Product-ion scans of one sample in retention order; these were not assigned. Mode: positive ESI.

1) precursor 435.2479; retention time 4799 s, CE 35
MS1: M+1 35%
m/z 155.9450(61);239.0883(47);241.1004(41);267.1673(36);274.2008(44);289.2721(92);306.3179(148);340.1990(41);358.2267(54);386.2861(163);390.3573(63);399.3024(43);403.2778(999);417.2911(221)

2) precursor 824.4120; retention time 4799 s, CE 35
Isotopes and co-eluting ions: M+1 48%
m/z 274.1001(52);409.2260(36);499.4492(34);531.3123(60);659.5185(44);660.6865(42);677.3709(231);678.4918(105);731.5152(48);765.4393(29);788.4071(66);793.4764(69);806.3699(999);807.5374(370)

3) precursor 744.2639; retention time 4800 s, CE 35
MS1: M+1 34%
m/z 399.4163(206);539.3599(149);553.5114(161);582.3233(150);665.5884(150);680.5167(169);681.5199(156);685.7362(164);699.6372(155);708.1853(270);709.2779(230);725.5186(709);726.4462(999);727.5859(208)

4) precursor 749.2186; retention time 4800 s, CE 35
m/z 361.2881(87);365.2684(114);371.2149(236);379.1169(17);393.1154(396);408.6960(15);511.3524(23);555.2533(999);595.4462(20);704.7293(24);705.3554(391);730.6301(37);731.6738(81);732.7485(30)

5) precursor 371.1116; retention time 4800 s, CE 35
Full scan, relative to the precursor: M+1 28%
m/z 116.9553(51);123.1115(15);144.9351(227);148.9599(11);150.9511(508);174.9459(28);176.9725(999);219.0474(26);283.1712(21);325.2630(18);343.2804(20);352.2978(69);353.2569(83);355.0946(89)

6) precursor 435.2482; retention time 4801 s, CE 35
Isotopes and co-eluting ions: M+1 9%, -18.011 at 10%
m/z 156.0171(52);239.1089(39);241.0978(38);267.1667(33);289.2978(46);306.3118(140);358.2552(56);386.3608(171);390.3051(72);399.2827(57);403.3014(999);416.4635(41);417.3204(224);418.3060(37)

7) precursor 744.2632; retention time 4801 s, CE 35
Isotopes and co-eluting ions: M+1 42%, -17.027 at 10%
m/z 412.2117(100);461.4016(186);499.5518(184);600.0173(341);622.4118(131);642.1318(224);645.9847(131);694.7377(99);698.3220(99);708.6784(535);709.8150(229);712.6551(195);725.5264(999);726.5624(397)

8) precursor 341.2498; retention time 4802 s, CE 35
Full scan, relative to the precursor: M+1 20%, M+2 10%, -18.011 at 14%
m/z 247.1512(25);307.2208(30);325.2842(999)

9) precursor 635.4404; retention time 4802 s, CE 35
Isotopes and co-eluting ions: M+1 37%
m/z 195.0928(13);423.3489(18);425.3172(11);478.4296(13);585.5568(29);603.4416(10);617.5611(999)

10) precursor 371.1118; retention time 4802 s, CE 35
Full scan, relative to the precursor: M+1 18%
m/z 117.0605(37);123.0595(19);145.0098(224);150.9441(519);175.0117(25);176.9921(999);218.9651(36);325.3376(19);339.1682(20);343.1305(23);352.3190(64);353.3211(117);354.3888(26);355.1600(79)

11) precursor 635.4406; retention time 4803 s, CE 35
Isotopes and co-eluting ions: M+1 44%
m/z 195.0926(20);423.3640(32);425.3071(12);439.3485(14);585.5491(16);617.5059(999)

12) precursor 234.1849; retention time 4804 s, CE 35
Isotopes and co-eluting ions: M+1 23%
m/z 104.9757(366);122.0075(999)

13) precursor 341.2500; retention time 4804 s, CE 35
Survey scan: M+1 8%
m/z 247.2708(11);284.3562(12);314.3598(17);325.2908(999)

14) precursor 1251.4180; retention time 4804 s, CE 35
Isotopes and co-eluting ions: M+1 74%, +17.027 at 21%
m/z 819.1224(832);926.7612(999);950.2535(182);954.2771(330);1086.1006(330);1112.0347(905);1193.0690(240);1207.4507(237);1208.2356(607);1221.8997(450);1233.4790(275)

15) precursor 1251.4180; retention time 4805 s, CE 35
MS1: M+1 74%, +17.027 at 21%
m/z 651.7623(140);718.3326(464);824.0867(561);1169.7236(210);1171.5720(587);1192.8096(309);1233.5850(999);1235.1545(151)

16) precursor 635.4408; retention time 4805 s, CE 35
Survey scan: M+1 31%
m/z 195.1952(20);423.3845(25);478.5495(11);585.5328(26);617.0112(95);617.6280(999)

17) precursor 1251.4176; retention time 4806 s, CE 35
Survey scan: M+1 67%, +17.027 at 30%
m/z 643.4393(263);728.5341(240);806.2542(241);996.7080(89);1088.8135(279);1112.4297(513);1122.7833(263);1131.0836(315);1146.9767(320);1191.4973(372);1196.1641(436);1210.7175(415);1229.9401(999)

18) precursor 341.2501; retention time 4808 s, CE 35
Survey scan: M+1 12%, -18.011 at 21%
m/z 247.2829(13);307.3474(51);314.3922(16);324.4002(123);325.2683(999);326.3624(18)

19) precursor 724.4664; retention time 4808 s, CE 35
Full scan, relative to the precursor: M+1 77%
m/z 222.0212(14);234.2880(17);253.2424(20);461.5220(10);479.5441(35);498.4269(999);706.4620(37)

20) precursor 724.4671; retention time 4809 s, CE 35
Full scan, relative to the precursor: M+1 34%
m/z 246.0596(14);277.2253(24);317.3048(12);461.2109(10);479.5778(41);498.4265(999);705.5556(11);706.6308(26)

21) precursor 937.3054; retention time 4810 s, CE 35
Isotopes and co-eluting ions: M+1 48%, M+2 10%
m/z 630.2307(280);660.9510(290);708.9166(222);742.3760(302);783.4746(274);798.9830(999);807.1992(252);865.5439(442);892.7303(217);900.8627(371);901.5438(309);918.5390(470);919.2568(951);922.0673(270)

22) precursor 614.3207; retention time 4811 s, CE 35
m/z 538.5241(162);539.5721(148);540.5391(180);553.5352(109);554.3170(125);567.5953(159);570.6371(138);573.2314(113);577.5081(284);578.5422(380);579.4008(104);595.6545(999);596.4709(371);604.9964(130)

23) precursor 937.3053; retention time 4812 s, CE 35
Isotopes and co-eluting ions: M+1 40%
m/z 369.1222(282);636.3987(417);661.3297(546);755.3859(686);789.2171(330);807.9504(352);817.2818(421);835.2360(280);862.5392(388);864.4671(914);865.2242(293);912.6486(475);918.3922(652);919.3701(999)

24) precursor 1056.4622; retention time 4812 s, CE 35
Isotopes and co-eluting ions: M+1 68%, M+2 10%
m/z 404.4487(106);473.3246(88);599.3049(109);617.3076(302);635.4258(97);700.2029(66);746.3791(166);764.3804(216);891.5573(84);909.4906(235);927.0615(112);1020.6052(102);1037.7944(238);1038.5898(999)

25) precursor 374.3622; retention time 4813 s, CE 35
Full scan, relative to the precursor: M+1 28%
m/z 118.0691(20);122.0860(46);312.2801(23);326.4053(999);328.1599(12);330.2814(20);338.4180(47);342.4019(20);346.0714(11);356.4225(545);357.2554(21);364.9295(24)

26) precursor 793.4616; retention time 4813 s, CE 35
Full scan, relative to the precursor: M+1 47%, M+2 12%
m/z 407.4957(14);409.3757(237);423.4094(39);439.4290(100);533.4476(15);732.0084(12);761.5100(999);774.5209(16);775.6448(36)

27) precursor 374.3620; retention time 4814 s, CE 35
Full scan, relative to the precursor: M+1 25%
m/z 118.0746(31);122.0719(112);275.1168(21);296.7507(21);304.2152(14);309.9337(13);313.7292(16);319.7052(16);325.1965(14);327.0224(13);328.2260(28);356.4093(999);357.3522(28);365.1724(25)

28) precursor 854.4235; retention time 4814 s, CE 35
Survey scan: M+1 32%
m/z 494.3456(18);547.4086(118);675.7648(44);692.9882(71);693.6011(244);707.5202(117);725.5331(202);779.7000(84);790.3964(19);804.6208(31);810.2425(25);822.2707(39);835.4813(23);836.5283(999)

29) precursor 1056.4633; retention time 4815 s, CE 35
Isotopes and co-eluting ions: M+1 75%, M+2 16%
m/z 343.2397(102);344.3177(68);472.4083(68);599.3086(83);617.3925(327);746.4049(387);764.1050(303);891.5533(107);909.3809(313);927.4714(95);994.4128(117);1020.3074(270);1037.5107(186);1038.5095(999)

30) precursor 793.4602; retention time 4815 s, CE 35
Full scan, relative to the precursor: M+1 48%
m/z 342.2321(18);391.2576(12);407.4706(29);409.3012(283);423.4734(47);439.3136(116);643.1395(11);733.3915(11);744.0366(13);747.6633(10);752.7493(11);761.5405(999);775.3723(42)

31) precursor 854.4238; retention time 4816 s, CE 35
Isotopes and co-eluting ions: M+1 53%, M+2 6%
m/z 547.3736(162);622.4019(35);675.4752(27);689.4929(24);693.4861(370);707.3776(162);725.3952(197);779.5593(107);804.4769(34);818.5071(27);822.3782(31);835.8310(195);836.4836(999);837.4016(34)

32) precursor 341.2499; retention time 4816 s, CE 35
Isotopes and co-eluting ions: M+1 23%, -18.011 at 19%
m/z 109.0612(14);121.0473(29);123.1371(12);135.0878(37);147.0511(16);149.1337(21);161.0874(26);175.0526(13);217.1406(15);231.2172(20);245.1783(14);247.2142(52);305.2684(30);323.2560(999)

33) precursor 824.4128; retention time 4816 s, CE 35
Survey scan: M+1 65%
m/z 329.2611(79);371.3210(111);517.5140(143);641.6727(80);646.5449(137);677.4182(84);694.7539(174);695.4540(305);749.6437(123);770.1822(96);778.0856(127);805.4984(346);806.1895(999);806.8369(464)

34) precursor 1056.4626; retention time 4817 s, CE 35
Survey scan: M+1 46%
m/z 343.2379(82);404.4069(103);473.1767(86);599.5469(182);617.5077(242);635.6818(92);746.4663(203);764.2949(328);891.4702(246);909.3695(337);927.4897(125);1020.3884(140);1037.5413(335);1038.5110(999)

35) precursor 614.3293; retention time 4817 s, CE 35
m/z 351.2225(72);409.6562(64);479.5607(82);521.3785(77);526.3764(69);538.4729(124);539.5991(180);553.4398(101);577.5663(147);578.6970(72);584.0643(97);585.9238(64);595.5687(999);596.4129(288)

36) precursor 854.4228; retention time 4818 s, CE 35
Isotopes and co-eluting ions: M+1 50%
m/z 546.7620(30);547.3989(122);675.3004(28);693.0150(49);693.6696(239);707.5206(121);725.3492(222);761.5264(20);779.5203(70);803.8511(20);808.6519(15);822.6097(46);835.9591(79);836.5778(999)

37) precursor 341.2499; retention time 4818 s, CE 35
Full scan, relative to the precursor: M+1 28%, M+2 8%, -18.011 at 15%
m/z 109.0712(16);121.0797(30);135.1337(35);147.0430(16);149.1002(22);161.0141(26);175.0583(12);217.1528(19);231.1916(18);245.1894(19);247.2656(49);299.2692(20);305.3315(34);323.2772(999)

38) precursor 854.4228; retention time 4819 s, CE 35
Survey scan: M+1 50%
m/z 547.3617(153);548.4998(28);675.5854(40);693.4949(258);694.6108(161);707.4803(82);708.5515(54);725.4642(233);726.5108(96);779.5428(77);780.6162(46);822.4891(28);836.4590(999);837.5412(436)

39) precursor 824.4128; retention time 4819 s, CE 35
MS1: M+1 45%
m/z 371.3645(128);517.0555(208);672.9886(135);677.5507(169);678.3254(312);685.4683(146);693.3232(181);695.4749(313);722.9305(162);755.3027(319);765.8071(128);788.5189(360);806.0687(885);806.6994(999)

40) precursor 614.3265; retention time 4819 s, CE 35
m/z 211.1607(71);309.3624(89);341.8057(90);409.3347(59);435.6774(69);443.4550(102);446.3794(73);538.9391(61);539.6774(95);548.8771(108);577.6667(324);585.1401(63);595.4615(999);596.4623(495)

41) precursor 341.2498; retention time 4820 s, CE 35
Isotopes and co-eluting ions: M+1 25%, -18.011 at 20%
m/z 109.0663(20);120.9749(28);135.0050(44);147.0797(20);149.0543(19);163.2034(14);189.1254(14);217.1736(14);231.2024(18);245.1573(17);247.2895(44);299.2368(15);305.3785(24);323.2450(999)

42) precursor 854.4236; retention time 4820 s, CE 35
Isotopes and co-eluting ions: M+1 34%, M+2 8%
m/z 547.3831(87);548.4753(63);675.3712(31);693.4528(241);694.5707(84);707.4682(131);708.4685(50);725.3770(234);726.3659(58);779.5532(77);780.5490(24);822.3928(29);836.4634(999);837.4810(363)

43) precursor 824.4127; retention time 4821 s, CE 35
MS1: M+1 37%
m/z 371.3861(237);499.1894(146);517.5687(125);549.3948(242);677.5181(237);694.3149(168);695.1506(242);731.3466(133);749.6699(219);773.7308(124);787.9588(220);788.6119(121);805.7098(420);806.5422(999)

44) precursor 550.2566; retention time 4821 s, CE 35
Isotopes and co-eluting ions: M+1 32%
m/z 179.1255(12);274.0742(13);368.1771(12);403.3062(999);404.2763(12);421.1746(86);475.2414(62);531.6588(59);532.4493(45)

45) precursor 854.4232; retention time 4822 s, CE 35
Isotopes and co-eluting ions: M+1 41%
m/z 505.5100(25);547.3207(93);548.4244(45);693.5320(232);694.5572(76);707.5480(98);708.4238(38);725.3992(195);726.3809(64);779.4647(56);780.5927(32);822.7433(27);836.5025(999);837.5117(326)

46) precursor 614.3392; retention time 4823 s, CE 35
m/z 323.1205(50);395.8251(41);460.3175(65);525.5600(41);530.4998(39);538.8630(74);539.6531(196);540.4948(42);553.6932(95);567.7250(51);577.5134(196);582.4763(39);595.4675(999);596.5499(361)

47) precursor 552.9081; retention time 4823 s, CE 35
m/z 374.2261(133);390.3597(145);403.3027(112);404.4600(189);405.3623(999);406.3075(118);423.0242(162);477.0259(106);487.9162(91);506.4091(105);507.4519(158);516.7653(111);534.3402(924);535.3992(449)

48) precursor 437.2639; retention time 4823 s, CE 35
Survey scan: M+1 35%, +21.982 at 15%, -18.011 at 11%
m/z 144.0119(20);161.0744(24);209.1622(17);239.0787(50);308.2682(25);387.3905(16);388.2625(17);391.3390(138);400.3120(19);401.3689(28);405.2830(999);418.3400(72);419.3036(143);420.3417(26)

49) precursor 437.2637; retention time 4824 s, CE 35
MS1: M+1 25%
m/z 144.0596(19);161.0315(23);209.0270(21);239.1054(30);308.2856(22);387.3251(28);391.2802(103);392.2354(17);400.4783(12);401.3960(21);405.3162(999);418.3198(62);419.3004(137);420.3994(24)

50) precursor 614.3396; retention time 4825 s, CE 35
m/z 425.4572(48);460.3506(69);497.5447(88);538.4844(89);539.6314(136);549.3816(54);554.0001(54);555.3527(45);567.3687(60);577.6490(176);578.8353(143);595.4188(999);596.5078(454);605.0649(49)

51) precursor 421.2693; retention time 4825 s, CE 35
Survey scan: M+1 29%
m/z 144.0982(38);210.1105(35);222.1559(26);260.2615(52);261.1714(33);278.2366(25);326.3520(76);368.4411(33);375.3528(25);385.3249(999);386.3812(445);393.3887(29);403.2669(651);404.3049(425)

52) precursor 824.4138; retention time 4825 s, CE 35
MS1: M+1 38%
m/z 274.1693(106);308.2489(130);556.8852(130);565.4416(95);592.6841(85);642.0837(186);647.0112(137);677.3215(201);678.4193(89);695.5210(218);789.1906(230);793.5544(499);806.3430(861);807.4362(999)

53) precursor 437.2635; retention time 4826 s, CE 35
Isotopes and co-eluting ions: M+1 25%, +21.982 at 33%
m/z 144.0387(20);161.0629(23);209.1096(25);239.1052(56);387.2393(24);391.2763(131);392.3528(16);400.1309(19);401.3651(18);402.4251(14);405.2722(999);418.2586(79);419.3101(145);420.2633(25)

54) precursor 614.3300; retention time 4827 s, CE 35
m/z 296.2949(53);369.1611(69);482.4932(61);511.8126(43);539.3882(217);540.6159(101);564.5484(42);568.4980(63);577.3592(124);578.5349(50);592.1091(98);595.4885(999);596.4960(410);605.2422(44)

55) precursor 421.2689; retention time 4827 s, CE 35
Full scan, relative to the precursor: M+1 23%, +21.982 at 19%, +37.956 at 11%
m/z 144.0567(33);210.1024(30);222.1278(25);225.0379(27);260.1829(62);278.3231(24);343.3599(24);361.3398(22);375.2590(26);385.3195(999);386.3207(428);393.4313(31);403.2943(593);404.3079(428)

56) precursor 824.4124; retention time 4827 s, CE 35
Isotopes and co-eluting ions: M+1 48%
m/z 295.3171(98);659.8497(185);677.4269(86);695.3712(248);696.5811(109);711.3547(85);749.1859(95);760.5703(159);766.3830(106);788.4025(283);789.3116(97);793.5880(555);806.4810(999);807.3466(233)

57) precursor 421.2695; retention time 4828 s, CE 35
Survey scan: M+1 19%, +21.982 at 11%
m/z 144.0431(29);209.9145(25);223.2033(25);225.1250(25);260.1987(57);261.2786(31);274.1575(23);278.2385(24);326.2126(94);368.2884(45);385.3264(999);386.3650(482);403.2473(718);404.3129(426)

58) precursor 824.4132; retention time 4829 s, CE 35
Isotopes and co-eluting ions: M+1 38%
m/z 271.2231(91);308.2910(121);409.4748(78);585.5799(83);642.5052(174);677.4080(121);685.7386(89);695.3388(173);696.3741(114);779.2786(78);788.3695(178);793.5473(514);806.3892(999);807.3476(677)

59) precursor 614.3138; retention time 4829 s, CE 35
m/z 339.1306(57);441.3104(60);485.2894(64);539.5156(163);540.5493(74);553.5368(117);567.5434(81);569.0161(80);577.6588(289);578.4758(87);581.7749(94);595.4734(999);596.4461(503);597.5850(69)

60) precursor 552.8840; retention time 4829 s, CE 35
m/z 374.0519(99);390.3550(190);391.3013(105);403.4184(92);404.3078(351);405.3452(999);406.4540(207);423.3076(182);463.3328(105);495.4191(98);506.6187(109);520.7272(155);534.3839(456);535.4335(306)

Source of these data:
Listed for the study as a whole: Petroselinum crispum, blank sample
Acquired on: LTQ-FT (Thermo Fisher Scientific)
Sample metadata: treatment: cultivation shelf grown; organism: Petroselinum crispum; tissue: root; cultivar: Paramount
Project: LC-MS analysis of parsley
